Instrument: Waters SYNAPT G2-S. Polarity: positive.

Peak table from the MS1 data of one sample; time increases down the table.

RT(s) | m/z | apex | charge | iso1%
594 | 809.747 | 3.6e2 | - | -
594 | 277.141 | 3.5e2 | - | -
594 | 447.905 | 3.3e2 | - | -
594 | 149.083 | 3.3e2 | - | -
594 | 312.262 | 3.2e2 | - | -
594 | 789.682 | 3.1e2 | - | -
594 | 133.077 | 3.0e2 | - | -
594 | 270.976 | 2.9e2 | - | -
594 | 293.207 | 2.9e2 | - | -
594 | 817.672 | 2.6e2 | - | -
594 | 258.138 | 2.5e2 | - | -
594 | 838.831 | 2.5e2 | - | -
594 | 182.190 | 2.4e2 | - | -
594 | 605.384 | 1.5e2 | - | -
598 | 446.887 | 4.5e2 | - | -
598 | 152.119 | 4.2e2 | - | -
598 | 139.098 | 3.9e2 | - | -
598 | 177.103 | 1.9e2 | - | -
598 | 283.189 | 1.6e2 | - | -
602 | 174.082 | 8.7e2 | - | -
602 | 111.092 | 8.5e2 | - | -
602 | 696.649 | 7.4e2 | - | -
602 | 755.686 | 5.2e2 | - | -
602 | 259.152 | 3.5e2 | - | -
602 | 265.141 | 3.4e2 | - | -
602 | 299.184 | 2.6e2 | - | -
602 | 262.114 | 2.4e2 | - | -
602 | 123.101 | 2.0e2 | - | -
602 | 153.101 | 1.7e2 | - | -
602 | 138.055 | 1.5e2 | - | -
605 | 138.103 | 9.4e2 | - | -
605 | 771.608 | 5.0e2 | - | -
605 | 201.111 | 3.7e2 | - | -
605 | 194.129 | 3.7e2 | - | -
605 | 375.214 | 3.5e2 | - | -
605 | 164.107 | 3.0e2 | - | -
605 | 121.077 | 2.2e2 | - | -
605 | 556.860 | 2.0e2 | - | -
605 | 165.047 | 1.9e2 | - | -
605 | 828.709 | 1.7e2 | - | -
610 | 245.100 | 9.8e2 | - | -
610 | 109.077 | 6.4e2 | - | -
610 | 566.887 | 5.6e2 | - | -
610 | 156.081 | 4.3e2 | - | -
610 | 107.061 | 3.8e2 | - | -
610 | 842.721 | 3.4e2 | - | -
610 | 166.109 | 3.2e2 | - | -
610 | 329.156 | 2.9e2 | - | -
610 | 231.136 | 2.8e2 | - | -
610 | 802.686 | 2.7e2 | - | -
610 | 178.160 | 2.3e2 | - | -
610 | 399.245 | 1.3e2 | - | -
613 | 495.338 | 1.4e3 | 2 | 56
613 | 158.097 | 9.7e2 | - | -
613 | 125.091 | 7.7e2 | - | -
613 | 162.103 | 5.8e2 | - | -
613 | 634.874 | 5.1e2 | - | -
613 | 317.121 | 4.8e2 | - | -
613 | 273.094 | 4.2e2 | - | -
613 | 163.087 | 2.7e2 | - | -
613 | 685.433 | 2.6e2 | - | -
613 | 692.836 | 2.4e2 | - | -
613 | 139.123 | 2.2e2 | - | -
613 | 181.096 | 1.8e2 | - | -
613 | 182.894 | 1.4e2 | - | -
618 | 242.925 | 7.9e2 | - | -
618 | 273.131 | 3.5e2 | - | -
618 | 389.250 | 2.5e2 | - | -
618 | 772.609 | 2.1e2 | - | -
618 | 310.912 | 1.9e2 | - | -
618 | 836.761 | 1.9e2 | - | -
618 | 218.161 | 1.2e2 | - | -
621 | 230.139 | 6.6e2 | - | -
621 | 834.758 | 4.6e2 | - | -
621 | 745.586 | 3.2e2 | - | -
621 | 827.685 | 2.2e2 | - | -
621 | 159.093 | 2.2e2 | - | -
621 | 601.519 | 2.0e2 | - | -
621 | 220.207 | 1.9e2 | - | -
621 | 136.076 | 1.6e2 | - | -
626 | 524.360 | 1.7e3 | - | -
626 | 843.711 | 4.0e2 | - | -
626 | 270.977 | 3.7e2 | - | -
626 | 201.108 | 3.5e2 | - | -
626 | 323.181 | 2.7e2 | - | -
626 | 152.083 | 2.5e2 | - | -
626 | 191.118 | 2.1e2 | - | -
626 | 190.134 | 2.1e2 | - | -
626 | 210.085 | 1.9e2 | - | -
626 | 399.253 | 1.5e2 | - | -
630 | 261.131 | 1.1e3 | - | -
630 | 144.082 | 5.1e2 | - | -
630 | 147.092 | 3.9e2 | - | -
630 | 127.087 | 2.7e2 | - | -
630 | 258.140 | 2.5e2 | - | -
630 | 152.062 | 2.0e2 | - | -
630 | 299.110 | 1.9e2 | - | -
633 | 216.126 | 5.5e2 | - | -
633 | 191.130 | 3.5e2 | - | -
633 | 203.129 | 3.2e2 | - | -
633 | 624.846 | 2.8e2 | - | -
633 | 107.967 | 2.5e2 | - | -
633 | 160.088 | 2.5e2 | - | -
633 | 191.104 | 2.0e2 | - | -
638 | 809.732 | 4.9e2 | - | -
638 | 844.703 | 3.1e2 | - | -
638 | 783.706 | 3.0e2 | - | -
638 | 257.100 | 2.6e2 | - | -
638 | 128.955 | 2.2e2 | - | -
638 | 835.748 | 2.0e2 | - | -
638 | 319.225 | 1.8e2 | - | -
641 | 553.380 | 1.1e3 | - | -
641 | 243.119 | 9.9e2 | - | -
641 | 132.080 | 5.2e2 | - | -
641 | 148.113 | 2.8e2 | - | -
641 | 551.406 | 2.6e2 | - | -
641 | 214.253 | 2.4e2 | - | -
646 | 231.119 | 5.5e2 | - | -
646 | 826.695 | 4.5e2 | - | -
646 | 807.708 | 4.5e2 | 1 | 52
646 | 285.131 | 4.5e2 | - | -
646 | 207.098 | 4.4e2 | - | -
646 | 144.082 | 4.2e2 | - | -
646 | 150.091 | 3.9e2 | - | -
646 | 291.192 | 3.2e2 | - | -
646 | 184.113 | 2.8e2 | - | -
646 | 175.085 | 2.2e2 | - | -
646 | 175.125 | 2.2e2 | - | -
646 | 272.153 | 1.8e2 | - | -
646 | 197.128 | 1.6e2 | - | -
649 | 305.157 | 5.6e2 | - | -
649 | 164.144 | 3.5e2 | - | -
649 | 335.220 | 3.4e2 | - | -
649 | 289.126 | 2.9e2 | - | -
649 | 306.242 | 2.2e2 | - | -
649 | 214.114 | 2.0e2 | - | -
649 | 277.142 | 1.8e2 | - | -
654 | 801.699 | 9.2e2 | - | -
654 | 136.113 | 6.6e2 | - | -
654 | 338.341 | 5.1e2 | - | -
654 | 221.162 | 4.2e2 | - | -
654 | 255.119 | 3.4e2 | - | -
654 | 167.079 | 2.7e2 | - | -
654 | 220.115 | 2.6e2 | - | -
654 | 411.117 | 2.2e2 | - | -
654 | 368.425 | 2.2e2 | - | -
654 | 138.055 | 1.6e2 | - | -
654 | 175.034 | 1.5e2 | - | -
654 | 121.076 | 1.5e2 | - | -
654 | 351.253 | 1.4e2 | - | -
654 | 716.662 | 1.4e2 | - | -
654 | 153.065 | 1.2e2 | - | -
657 | 343.132 | 9.3e2 | - | -
657 | 235.132 | 3.7e2 | - | -
657 | 830.658 | 3.3e2 | - | -
657 | 195.122 | 3.2e2 | - | -
657 | 139.124 | 2.4e2 | - | -
657 | 295.188 | 1.9e2 | - | -
657 | 206.190 | 1.8e2 | - | -
657 | 473.344 | 1.8e2 | - | -
657 | 375.250 | 1.8e2 | - | -
657 | 299.181 | 1.7e2 | - | -
661 | 781.708 | 1.0e3 | - | -
661 | 155.155 | 3.3e2 | - | -
661 | 349.186 | 2.3e2 | - | -
661 | 171.120 | 2.1e2 | - | -
661 | 422.234 | 1.8e2 | - | -
661 | 217.145 | 1.5e2 | - | -
665 | 799.676 | 4.6e2 | - | -
665 | 755.695 | 4.5e2 | - | -
665 | 379.116 | 3.1e2 | - | -
665 | 421.333 | 3.0e2 | - | -
665 | 273.097 | 3.0e2 | - | -
665 | 842.733 | 2.7e2 | - | -
665 | 279.157 | 2.5e2 | - | -
665 | 836.774 | 1.9e2 | - | -
665 | 280.195 | 1.8e2 | - | -
665 | 388.854 | 1.6e2 | - | -
665 | 126.067 | 1.6e2 | - | -
669 | 301.141 | 1.0e3 | - | -
669 | 157.083 | 5.2e2 | - | -
669 | 343.176 | 3.5e2 | - | -
669 | 783.717 | 3.4e2 | - | -
669 | 761.591 | 1.9e2 | - | -
669 | 203.132 | 1.9e2 | - | -
669 | 321.202 | 1.7e2 | - | -
669 | 701.633 | 1.7e2 | - | -
669 | 176.108 | 1.5e2 | - | -
673 | 335.126 | 1.4e3 | 1 | 24
673 | 788.679 | 8.8e2 | - | -
673 | 825.695 | 6.9e2 | - | -
673 | 262.115 | 4.2e2 | - | -
673 | 338.344 | 2.4e2 | - | -
673 | 325.199 | 2.3e2 | - | -
673 | 277.102 | 2.3e2 | - | -
673 | 561.488 | 1.7e2 | - | -
673 | 422.882 | 1.7e2 | - | -
673 | 308.209 | 1.4e2 | - | -
677 | 149.108 | 4.2e2 | - | -
677 | 220.112 | 3.6e2 | - | -
